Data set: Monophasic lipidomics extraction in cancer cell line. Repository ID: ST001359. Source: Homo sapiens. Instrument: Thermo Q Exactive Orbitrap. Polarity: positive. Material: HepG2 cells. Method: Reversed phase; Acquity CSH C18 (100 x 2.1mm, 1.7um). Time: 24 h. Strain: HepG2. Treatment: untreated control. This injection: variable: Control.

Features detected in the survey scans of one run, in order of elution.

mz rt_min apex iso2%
573.488 6.66 1.6e6 9
833.517 6.66 1.0e6 16
821.517 6.66 8.8e5 10
877.479 6.66 4.3e5 -
702.511 6.66 4.2e5 -
1193.712 6.66 3.9e5 21
941.475 6.66 2.4e5 101
997.441 6.66 2.2e5 -
1039.453 6.66 2.2e5 -
688.540 6.66 2.2e5 -
623.503 6.67 4.0e6 9
883.532 6.67 2.7e6 17
927.496 6.67 1.5e6 15
766.537 6.67 1.3e6 -
1171.731 6.67 1.0e6 26
1047.454 6.67 7.6e5 18
921.488 6.67 6.2e5 21
1025.474 6.67 4.6e5 -
800.580 6.67 4.1e5 -
834.622 6.67 3.7e5 -
462.146 6.67 3.6e5 27
843.500 6.67 3.3e5 -
445.120 6.67 2.6e5 -
1117.437 6.67 2.4e5 -
712.489 6.68 2.8e5 -
518.493 6.68 2.6e5 -
748.548 6.71 2.7e6 -
874.496 6.71 3.7e5 -
924.512 6.71 3.1e5 -
858.529 6.71 2.9e5 -
884.605 6.72 1.4e6 16
986.544 6.72 1.4e6 21
964.563 6.72 9.9e5 16
776.518 6.72 6.6e5 -
836.521 6.72 6.1e5 -
1106.504 6.72 3.6e5 -
1078.504 6.72 3.3e5 -
786.504 6.72 3.0e5 -
700.571 6.72 2.1e5 -
862.624 6.72 3.4e6 18
464.446 6.72 8.2e5 -
482.456 6.72 8.1e5 -
844.614 6.72 5.1e5 17
569.562 6.72 3.7e5 -
520.509 6.72 2.1e5 -
924.569 6.72 2.1e5 -
716.521 6.74 3.5e6 15
719.568 6.74 5.3e5 -
860.602 6.74 2.9e5 -
859.531 6.75 2.2e6 15
383.330 6.75 1.4e6 -
1036.399 6.75 7.6e5 -
944.437 6.75 6.5e5 -
1073.470 6.75 4.2e5 -
780.516 6.75 4.1e5 -
1058.382 6.75 4.0e5 -
805.634 6.75 3.8e5 -
938.423 6.75 3.7e5 -
1023.453 6.75 3.5e5 -
762.576 6.75 3.5e5 33
1001.474 6.75 3.3e5 -
1051.490 6.75 2.4e5 -
1156.358 6.75 2.4e5 -
275.418 6.75 2.1e5 -
931.529 6.76 4.3e6 18
881.514 6.76 4.0e6 -
824.480 6.76 3.8e6 11
599.503 6.76 3.4e6 11
649.519 6.76 2.6e6 11
909.548 6.76 1.8e6 18
846.463 6.76 1.6e6 -
742.478 6.76 8.6e5 18
903.496 6.76 7.6e5 -
791.626 6.76 6.5e5 -
947.500 6.76 4.9e5 25
897.486 6.76 4.1e5 -
826.590 6.76 3.1e5 -
1064.396 6.77 5.5e5 -
715.508 6.77 3.0e5 -
1121.999 6.77 2.8e5 -
953.511 6.78 9.2e5 -
814.557 6.79 2.3e5 -
816.574 6.80 3.4e6 18
366.264 6.80 2.0e6 -
799.546 6.80 8.2e5 14
339.289 6.80 7.6e5 -
1042.413 6.80 4.3e5 -
1183.731 6.80 2.9e5 -
830.493 6.82 5.9e6 20
880.584 6.82 5.0e6 20
758.496 6.82 2.9e6 13
826.542 6.82 1.9e6 -
886.652 6.82 1.7e6 18
821.529 6.82 1.7e6 18
852.474 6.82 1.6e6 23
757.549 6.82 1.1e6 -
549.487 6.82 9.7e5 -
363.289 6.82 5.4e5 -
900.669 6.82 4.3e5 18
722.530 6.82 2.6e5 -
